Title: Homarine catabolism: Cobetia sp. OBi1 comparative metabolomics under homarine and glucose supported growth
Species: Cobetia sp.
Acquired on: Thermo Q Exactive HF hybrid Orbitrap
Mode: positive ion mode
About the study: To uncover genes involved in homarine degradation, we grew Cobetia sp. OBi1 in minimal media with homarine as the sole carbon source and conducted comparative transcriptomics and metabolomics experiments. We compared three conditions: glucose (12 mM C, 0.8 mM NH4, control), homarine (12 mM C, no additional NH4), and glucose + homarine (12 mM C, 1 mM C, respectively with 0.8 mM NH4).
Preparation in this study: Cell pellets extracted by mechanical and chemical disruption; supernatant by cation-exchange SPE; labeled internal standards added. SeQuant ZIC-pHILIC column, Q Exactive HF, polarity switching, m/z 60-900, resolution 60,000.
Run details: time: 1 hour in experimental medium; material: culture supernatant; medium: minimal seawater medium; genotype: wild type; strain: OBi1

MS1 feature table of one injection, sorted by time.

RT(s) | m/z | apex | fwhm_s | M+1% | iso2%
414 | 89.035 | 1.9e4 | 6 | - | -
414 | 202.144 | 1.9e4 | 8 | - | -
414 | 154.123 | 1.9e4 | 9 | - | -
415 | 76.076 | 2.9e4 | 20 | - | -
415 | 382.176 | 2.8e4 | 28 | - | -
415 | 411.989 | 2.7e4 | 17 | - | -
415 | 84.081 | 2.3e4 | 15 | - | -
415 | 77.039 | 2.2e4 | 64 | - | -
416 | 323.057 | 2.7e4 | 14 | - | -
416 | 117.103 | 2.3e4 | 12 | - | -
416 | 113.060 | 2.2e4 | 16 | - | -
416 | 721.507 | 1.9e4 | 5 | - | -
417 | 172.097 | 2.8e4 | 50 | - | -
417 | 216.980 | 2.7e4 | 5 | - | -
417 | 129.103 | 2.2e4 | 34 | - | -
417 | 155.154 | 2.0e4 | 9 | - | -
417 | 89.060 | 1.7e4 | 10 | - | -
418 | 112.051 | 5.7e4 | 51 | - | -
418 | 86.097 | 5.3e4 | 57 | - | -
418 | 99.025 | 4.0e4 | 17 | - | -
418 | 85.040 | 2.9e4 | 25 | - | -
418 | 339.088 | 1.9e4 | 7 | - | -
419 | 175.102 | 6.0e4 | 17 | - | -
419 | 162.076 | 5.8e4 | 26 | - | -
419 | 106.053 | 4.6e4 | 8 | - | -
419 | 166.087 | 3.1e4 | 9 | - | -
419 | 187.127 | 2.8e4 | 17 | - | -
419 | 121.029 | 2.7e4 | 10 | - | -
419 | 355.369 | 2.1e4 | 8 | - | -
420 | 225.208 | 1.3e5 | 107 | - | -
420 | 60.058 | 6.0e4 | 4 | - | -
420 | 298.163 | 5.1e4 | 15 | - | -
420 | 174.113 | 4.4e4 | 19 | - | -
420 | 138.103 | 3.3e4 | 17 | - | -
420 | 194.006 | 2.6e4 | 6 | - | -
420 | 500.190 | 2.4e4 | 7 | - | -
420 | 158.075 | 2.3e4 | 10 | - | -
421 | 271.075 | 4.9e4 | 11 | - | -
421 | 99.038 | 3.4e4 | 15 | - | -
421 | 207.124 | 2.9e4 | 73 | - | -
421 | 123.041 | 2.6e4 | 19 | - | -
421 | 109.102 | 2.5e4 | 4 | - | -
421 | 232.093 | 2.4e4 | 9 | - | -
421 | 449.338 | 2.3e4 | 5 | - | -
421 | 196.081 | 2.1e4 | 5 | - | -
422 | 468.148 | 1.1e5 | 16 | 29 | -
422 | 371.198 | 8.2e4 | 13 | - | -
422 | 106.053 | 5.3e4 | 4 | - | -
422 | 480.029 | 3.9e4 | 8 | - | -
422 | 273.127 | 2.5e4 | 11 | - | -
422 | 219.048 | 2.4e4 | 11 | - | -
422 | 127.062 | 2.4e4 | 56 | - | -
423 | 105.045 | 7.2e4 | 22 | - | -
423 | 119.992 | 5.8e4 | 5 | - | -
423 | 139.031 | 4.0e4 | 16 | - | -
423 | 383.080 | 3.0e4 | 16 | - | -
423 | 213.094 | 2.7e4 | 24 | - | -
423 | 179.064 | 2.0e4 | 16 | - | -
423 | 171.138 | 2.0e4 | 7 | - | -
424 | 116.045 | 3.4e4 | 16 | - | -
424 | 148.040 | 2.3e4 | 17 | - | -
424 | 367.029 | 4.2e4 | 15 | - | -
424 | 140.126 | 3.0e4 | 26 | - | -
424 | 343.155 | 2.7e4 | 23 | - | -
424 | 226.108 | 2.3e4 | 13 | - | -
425 | 60.058 | 8.5e4 | 13 | - | -
425 | 229.200 | 3.4e4 | 11 | - | -
425 | 160.097 | 3.3e4 | 16 | - | -
425 | 479.202 | 2.3e4 | 5 | - | -
426 | 242.105 | 6.2e4 | 78 | - | -
426 | 97.065 | 2.5e4 | 45 | - | -
427 | 149.082 | 4.2e4 | 120 | - | -
427 | 91.042 | 3.3e4 | 7 | - | -
428 | 286.160 | 3.0e4 | 51 | - | -
428 | 199.049 | 2.9e4 | 28 | - | -
429 | 187.144 | 3.9e4 | 25 | - | -
429 | 215.088 | 3.9e4 | 7 | - | -
429 | 133.064 | 3.7e4 | 27 | - | -
429 | 99.092 | 3.5e4 | 49 | - | -
429 | 176.129 | 3.4e4 | 18 | - | -
429 | 473.265 | 3.2e4 | 10 | - | -
429 | 138.092 | 2.6e4 | 11 | - | -
429 | 247.166 | 2.6e4 | 6 | - | -
429 | 84.045 | 2.3e4 | 15 | - | -
430 | 152.082 | 3.6e4 | 88 | - | -
430 | 117.066 | 3.4e4 | 8 | - | -
430 | 63.064 | 3.1e4 | 17 | - | -
430 | 128.107 | 2.9e4 | 13 | - | -
431 | 112.062 | 1.4e5 | 5 | - | -
431 | 80.050 | 1.2e5 | 169 | - | -
431 | 106.053 | 8.0e4 | 26 | - | -
431 | 120.056 | 3.8e4 | 9 | - | -
431 | 164.092 | 3.6e4 | 6 | - | -
431 | 159.031 | 3.4e4 | 19 | - | -
432 | 101.108 | 3.1e4 | 5 | - | -
432 | 100.088 | 2.8e4 | 31 | - | -
432 | 153.077 | 2.7e4 | 9 | - | -
432 | 371.093 | 2.3e4 | 5 | - | -
433 | 144.066 | 6.9e4 | 24 | - | -
433 | 73.040 | 5.3e4 | 20 | - | -
